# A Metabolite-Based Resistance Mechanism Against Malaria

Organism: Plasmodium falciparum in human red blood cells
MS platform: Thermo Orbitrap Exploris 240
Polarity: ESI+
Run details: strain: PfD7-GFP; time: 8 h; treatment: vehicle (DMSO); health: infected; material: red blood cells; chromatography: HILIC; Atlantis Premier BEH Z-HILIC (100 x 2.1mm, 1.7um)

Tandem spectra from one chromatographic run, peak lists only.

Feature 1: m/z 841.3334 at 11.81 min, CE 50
- ++++ (> 70 %): 110.0714
- +++ (30–70 %): 120.0813; 288.9955; 309.7267; 543.0586

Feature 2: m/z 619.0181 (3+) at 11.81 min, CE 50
- ++++ (> 70 %): 205.0898; 302.3177; 470.9904; 973.3029; 1311.8331; 1573.7240

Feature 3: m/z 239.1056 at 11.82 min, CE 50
- ++++ (> 70 %): 239.1075
- +++ (30–70 %): 89.0599
- ++ (10–30 %): 70.0034; 128.9667; 235.7878

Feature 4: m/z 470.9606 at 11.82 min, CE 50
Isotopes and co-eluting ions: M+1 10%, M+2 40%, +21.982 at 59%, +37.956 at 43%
- ++++ (> 70 %): 144.7424; 169.5412; 295.3861

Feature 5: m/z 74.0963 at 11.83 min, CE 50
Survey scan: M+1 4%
- ++++ (> 70 %): 74.0963
- ++ (10–30 %): 46.0650

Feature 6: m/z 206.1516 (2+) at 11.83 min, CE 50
- ++++ (> 70 %): 206.1518
- +++ (30–70 %): 58.0651; 84.0807
- ++ (10–30 %): 70.0649; 241.1552
- + (≤ 10 %): 59.0728; 60.0807; 85.0650; 98.0961; 128.1062; 130.0853; 133.9518; 138.0911; 144.1378; 183.1494; 184.1562; 195.1492; 252.5763

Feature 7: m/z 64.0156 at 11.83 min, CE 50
- ++++ (> 70 %): 45.7431; 57.6480; 60.5651

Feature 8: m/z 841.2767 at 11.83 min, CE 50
- ++++ (> 70 %): 110.0713
- +++ (30–70 %): 120.0813; 284.9582; 800.2319

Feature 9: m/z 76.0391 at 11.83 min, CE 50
- ++++ (> 70 %): 41.4773; 46.8249; 62.8148; 76.0392

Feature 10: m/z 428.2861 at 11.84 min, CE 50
- ++++ (> 70 %): 70.0653; 272.9695
- +++ (30–70 %): 63.9818; 88.8846; 106.0430; 124.0763; 279.2231; 318.9824; 428.2882

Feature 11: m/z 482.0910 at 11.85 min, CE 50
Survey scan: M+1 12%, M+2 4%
- ++++ (> 70 %): 57.6065; 64.4420; 72.1179; 72.8200; 79.2897; 84.8032; 85.2149; 100.2698; 103.6246; 137.0449; 317.9700

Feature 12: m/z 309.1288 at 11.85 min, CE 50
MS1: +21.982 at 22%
- ++++ (> 70 %): 59.0490
- +++ (30–70 %): 94.8665; 180.0422; 262.3997

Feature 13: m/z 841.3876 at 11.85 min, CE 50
- ++++ (> 70 %): 110.0715
- +++ (30–70 %): 129.1025; 141.0227; 270.0503; 810.4388
- ++ (10–30 %): 197.9382; 558.1508; 770.4346

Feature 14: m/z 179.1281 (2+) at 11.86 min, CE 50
- ++++ (> 70 %): 84.0807
- +++ (30–70 %): 70.0651; 228.1704
- ++ (10–30 %): 60.0807; 67.0541; 85.0645; 92.0781; 147.6123; 152.0703; 169.0971; 179.1283; 183.1491; 229.1537; 340.2243
- + (≤ 10 %): 58.0652; 59.0730; 96.0809; 124.0759

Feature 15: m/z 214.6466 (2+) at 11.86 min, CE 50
- ++++ (> 70 %): 70.0652; 84.0809
- +++ (30–70 %): 92.0783; 228.1698; 294.2191; 357.2475
- ++ (10–30 %): 58.3854; 67.0541; 74.1627; 76.5501; 96.5359; 96.8499; 104.5567; 204.7331; 223.7036

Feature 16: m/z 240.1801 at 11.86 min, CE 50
- ++++ (> 70 %): 65.2756; 75.4100; 89.0596; 101.3634; 147.3530; 176.8939; 218.4884

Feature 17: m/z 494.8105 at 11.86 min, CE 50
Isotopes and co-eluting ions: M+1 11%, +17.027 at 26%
- ++++ (> 70 %): 54.1476; 91.5459; 94.6330; 95.3052; 148.6414; 239.9077

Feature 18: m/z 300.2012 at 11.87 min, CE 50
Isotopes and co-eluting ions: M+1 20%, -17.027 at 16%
- ++++ (> 70 %): 50.7463; 59.8796; 115.1936; 237.1867
- +++ (30–70 %): 51.8263

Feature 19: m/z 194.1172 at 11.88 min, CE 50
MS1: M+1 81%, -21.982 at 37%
- ++++ (> 70 %): 135.0441
- +++ (30–70 %): 107.0492; 194.1173
- ++ (10–30 %): 58.0653; 92.0995

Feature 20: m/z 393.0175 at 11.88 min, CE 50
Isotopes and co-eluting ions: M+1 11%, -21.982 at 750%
- ++++ (> 70 %): 142.9478; 181.0098
- +++ (30–70 %): 50.0019; 322.2528; 330.9716

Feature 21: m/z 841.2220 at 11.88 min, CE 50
- ++++ (> 70 %): 586.3008

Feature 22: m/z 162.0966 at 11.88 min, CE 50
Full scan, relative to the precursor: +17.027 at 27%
- ++++ (> 70 %): 115.0880
- ++ (10–30 %): 43.4942; 44.8953; 52.1282; 55.7170; 120.0509; 123.9555; 135.7998; 139.7584

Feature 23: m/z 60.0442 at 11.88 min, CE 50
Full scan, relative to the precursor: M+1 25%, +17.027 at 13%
- ++++ (> 70 %): 60.0443
- +++ (30–70 %): 43.0178
- + (≤ 10 %): 42.0337; 48.4413; 48.8816; 54.9474

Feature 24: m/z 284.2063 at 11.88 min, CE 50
- ++++ (> 70 %): 61.1963; 106.6127; 109.2216; 113.7818; 216.1144; 271.4778

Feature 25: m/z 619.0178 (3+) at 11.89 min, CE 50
- ++++ (> 70 %): 242.2660; 388.8496; 422.9312; 991.2422

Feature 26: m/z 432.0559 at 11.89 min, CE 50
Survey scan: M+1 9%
- ++++ (> 70 %): 81.0336
- +++ (30–70 %): 50.1353; 69.0818; 142.6115; 190.5732; 385.0099
- ++ (10–30 %): 68.4413

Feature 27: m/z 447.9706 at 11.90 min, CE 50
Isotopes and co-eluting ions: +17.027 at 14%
- ++++ (> 70 %): 288.9433
- +++ (30–70 %): 56.8034; 86.4263; 101.3082; 112.5919; 125.5158; 292.9347; 422.8369

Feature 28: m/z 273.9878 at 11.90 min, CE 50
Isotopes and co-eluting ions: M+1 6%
- ++++ (> 70 %): 75.9954; 126.1031; 130.1444; 215.9218

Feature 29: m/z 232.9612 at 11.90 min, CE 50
- ++++ (> 70 %): 97.0286
- +++ (30–70 %): 184.3000; 217.9272

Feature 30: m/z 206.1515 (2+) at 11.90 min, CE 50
- ++++ (> 70 %): 206.1516
- +++ (30–70 %): 58.0650; 84.0806
- ++ (10–30 %): 60.0806; 70.0650; 241.1543
- + (≤ 10 %): 59.0728; 67.0540; 117.1451; 119.7868; 128.1065; 138.0913; 161.9376; 183.1488; 184.1563; 184.6591; 273.1535; 355.8269

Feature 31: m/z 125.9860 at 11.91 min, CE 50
- ++++ (> 70 %): 108.0448
- +++ (30–70 %): 47.7246; 49.4058; 52.5343; 62.8392; 72.5171; 83.5758; 92.4891; 92.9895; 95.2236

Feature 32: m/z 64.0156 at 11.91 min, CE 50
- ++++ (> 70 %): 43.2666; 54.2494; 60.3895

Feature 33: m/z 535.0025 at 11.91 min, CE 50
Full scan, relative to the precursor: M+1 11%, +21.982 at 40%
- ++++ (> 70 %): 288.9418
- +++ (30–70 %): 60.1800; 67.2124; 73.5096; 74.4882; 112.1884; 113.3976; 277.7135

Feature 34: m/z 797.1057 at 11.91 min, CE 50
- ++++ (> 70 %): 94.4850; 95.6218; 349.8611; 361.0547; 445.1804

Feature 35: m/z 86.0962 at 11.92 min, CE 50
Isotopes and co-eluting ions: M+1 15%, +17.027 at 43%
- ++++ (> 70 %): 86.0965
- ++ (10–30 %): 64.6248

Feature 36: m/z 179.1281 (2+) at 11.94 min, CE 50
- ++++ (> 70 %): 84.0806
- +++ (30–70 %): 70.0649; 152.0707; 228.1697; 229.1537
- ++ (10–30 %): 60.0807; 67.0543; 85.0649; 92.0784; 124.0754; 147.6130; 179.1286; 183.1493; 340.2222
- + (≤ 10 %): 58.0651; 59.0728; 169.0969; 333.3394

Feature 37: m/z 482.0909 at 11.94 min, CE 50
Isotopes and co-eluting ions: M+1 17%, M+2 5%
- ++++ (> 70 %): 137.0458
- +++ (30–70 %): 82.0988; 83.0741; 269.7924; 296.0439

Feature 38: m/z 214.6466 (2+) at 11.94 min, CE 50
- ++++ (> 70 %): 70.0655; 84.0810
- +++ (30–70 %): 88.3904; 147.8060; 152.0697; 294.2189

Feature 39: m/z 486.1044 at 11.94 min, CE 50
- ++++ (> 70 %): 105.1248; 240.9508; 392.3075; 483.7106

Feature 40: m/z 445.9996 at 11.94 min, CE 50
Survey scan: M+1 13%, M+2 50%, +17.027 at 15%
- ++++ (> 70 %): 290.9427
- +++ (30–70 %): 61.4353; 236.8603

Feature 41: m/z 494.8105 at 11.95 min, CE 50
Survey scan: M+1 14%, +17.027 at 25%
- ++++ (> 70 %): 89.5033; 124.2532; 182.7096; 189.6227

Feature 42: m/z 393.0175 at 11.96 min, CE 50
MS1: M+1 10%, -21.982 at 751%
- ++++ (> 70 %): 142.9485; 181.0100
- +++ (30–70 %): 86.9368; 191.2220; 322.2535

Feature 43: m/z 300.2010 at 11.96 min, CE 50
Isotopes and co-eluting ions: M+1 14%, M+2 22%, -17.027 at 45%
- ++++ (> 70 %): 69.0599; 92.3850; 109.3737; 124.3792; 130.5894; 157.8983; 253.4583; 267.3640; 293.4401

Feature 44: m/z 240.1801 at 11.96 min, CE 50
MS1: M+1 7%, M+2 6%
- ++++ (> 70 %): 50.1617; 51.2958; 71.6024; 82.4975; 83.8082; 84.7543; 85.2435; 91.1702; 182.4100

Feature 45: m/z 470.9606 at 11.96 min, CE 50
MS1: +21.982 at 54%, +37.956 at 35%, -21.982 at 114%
- ++++ (> 70 %): 55.7526; 63.9079; 101.3065; 104.5420; 188.3898; 224.5371; 342.0689; 463.6655

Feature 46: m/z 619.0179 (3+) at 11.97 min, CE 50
- ++++ (> 70 %): 185.1640; 191.6817; 308.4869; 309.3189; 320.3884; 352.8191; 380.2321; 632.9268; 873.6815; 1014.2344; 1605.7864

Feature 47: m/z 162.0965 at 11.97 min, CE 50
- ++++ (> 70 %): 115.0879
- ++ (10–30 %): 87.0737
- + (≤ 10 %): 52.9630; 98.0615; 121.9215

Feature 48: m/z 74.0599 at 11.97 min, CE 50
- ++++ (> 70 %): 46.0651
- + (≤ 10 %): 74.0601

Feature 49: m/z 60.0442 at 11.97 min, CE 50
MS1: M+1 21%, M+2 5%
- ++++ (> 70 %): 60.0443
- +++ (30–70 %): 43.0178
- + (≤ 10 %): 42.0336; 42.9607; 46.3145

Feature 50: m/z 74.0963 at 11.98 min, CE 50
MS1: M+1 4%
- ++++ (> 70 %): 74.0964
- + (≤ 10 %): 46.0651

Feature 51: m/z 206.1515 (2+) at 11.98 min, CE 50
- ++++ (> 70 %): 206.1516
- +++ (30–70 %): 58.0650; 84.0805
- ++ (10–30 %): 70.0650; 184.1572; 241.1550
- + (≤ 10 %): 60.0808; 70.3399; 92.2310; 138.0919; 210.4925; 311.8452

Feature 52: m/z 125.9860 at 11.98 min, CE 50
- ++++ (> 70 %): 108.0446
- +++ (30–70 %): 73.8879; 113.9994

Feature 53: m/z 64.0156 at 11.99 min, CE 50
- ++++ (> 70 %): 42.0035; 43.7032; 49.6373; 54.7372
- +++ (30–70 %): 40.6905

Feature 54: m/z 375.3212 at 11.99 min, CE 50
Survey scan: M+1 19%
- ++++ (> 70 %): 74.2170; 74.5786; 128.3996

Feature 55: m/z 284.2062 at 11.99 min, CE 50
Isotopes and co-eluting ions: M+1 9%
- ++++ (> 70 %): 57.9820; 62.5408; 212.2323; 226.9715

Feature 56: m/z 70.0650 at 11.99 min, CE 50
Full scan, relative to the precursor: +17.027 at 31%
- ++++ (> 70 %): 70.0650

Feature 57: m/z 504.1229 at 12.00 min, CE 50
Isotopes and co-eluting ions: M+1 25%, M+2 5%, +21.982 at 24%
- ++++ (> 70 %): 110.0715; 156.0766
- +++ (30–70 %): 137.0453; 199.1747

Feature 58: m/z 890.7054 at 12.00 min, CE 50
- ++++ (> 70 %): 110.0713
- +++ (30–70 %): 129.1022; 167.2363; 372.5762

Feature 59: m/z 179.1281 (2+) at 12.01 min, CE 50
- ++++ (> 70 %): 84.0809
- +++ (30–70 %): 85.0646; 92.0782; 152.0704; 179.1277; 228.1699
- ++ (10–30 %): 53.7092; 70.0652; 86.1808; 107.7044; 124.3424

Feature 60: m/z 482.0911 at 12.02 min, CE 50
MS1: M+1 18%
- ++++ (> 70 %): 55.4959; 88.6607; 110.3401; 199.0120; 217.1749; 223.1315

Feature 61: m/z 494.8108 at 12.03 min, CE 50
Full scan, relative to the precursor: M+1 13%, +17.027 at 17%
- ++++ (> 70 %): 57.0411; 282.3237; 293.1663; 408.7852

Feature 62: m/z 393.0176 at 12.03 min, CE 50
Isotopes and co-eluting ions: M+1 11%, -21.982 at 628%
- ++++ (> 70 %): 181.0086
- +++ (30–70 %): 100.1746; 109.2836; 128.5989; 161.5169; 322.2557

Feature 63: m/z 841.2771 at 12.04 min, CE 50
- ++++ (> 70 %): 569.2316; 571.7366; 599.9052

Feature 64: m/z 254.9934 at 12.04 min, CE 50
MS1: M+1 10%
- ++++ (> 70 %): 155.9983; 164.9984; 183.0088
- +++ (30–70 %): 136.1107; 183.1725; 195.1075

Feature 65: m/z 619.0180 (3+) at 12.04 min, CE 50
- ++++ (> 70 %): 482.2687; 784.4351

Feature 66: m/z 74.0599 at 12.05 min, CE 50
- ++++ (> 70 %): 46.0650
- ++ (10–30 %): 74.0601

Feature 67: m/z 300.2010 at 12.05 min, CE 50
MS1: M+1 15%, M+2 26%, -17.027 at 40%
- ++++ (> 70 %): 62.7940; 66.0768; 82.6370; 95.1374; 129.4092; 162.5059; 188.1083

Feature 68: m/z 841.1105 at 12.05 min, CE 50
- ++++ (> 70 %): 110.0710
- ++ (10–30 %): 123.3839; 168.2522; 234.4575; 246.8771; 560.6573

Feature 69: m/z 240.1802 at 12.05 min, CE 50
- ++++ (> 70 %): 50.6591; 120.6841; 166.0296; 191.6581
- +++ (30–70 %): 77.5798; 110.7641; 208.1114

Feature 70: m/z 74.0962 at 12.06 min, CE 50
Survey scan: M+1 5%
- ++++ (> 70 %): 74.0963
- ++ (10–30 %): 46.0650

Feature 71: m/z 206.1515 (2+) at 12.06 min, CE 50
- ++++ (> 70 %): 206.1520
- ++ (10–30 %): 58.0649; 70.0652; 84.0808
- + (≤ 10 %): 60.0805; 71.5502; 88.0236; 175.4318; 184.1574; 241.1553; 261.6774; 304.8934; 361.3282; 392.2655

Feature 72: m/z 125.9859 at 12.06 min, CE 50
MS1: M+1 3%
- ++++ (> 70 %): 84.9597; 108.0444
- +++ (30–70 %): 47.1584; 48.6918; 81.0375

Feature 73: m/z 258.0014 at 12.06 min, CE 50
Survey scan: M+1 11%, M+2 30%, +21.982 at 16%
- ++++ (> 70 %): 168.0065
- +++ (30–70 %): 56.5860; 87.6308; 98.1585; 140.4266; 168.9909; 200.5270; 209.0319
- ++ (10–30 %): 136.3280

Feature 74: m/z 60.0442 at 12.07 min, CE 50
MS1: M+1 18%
- ++++ (> 70 %): 60.0443
- +++ (30–70 %): 43.0178
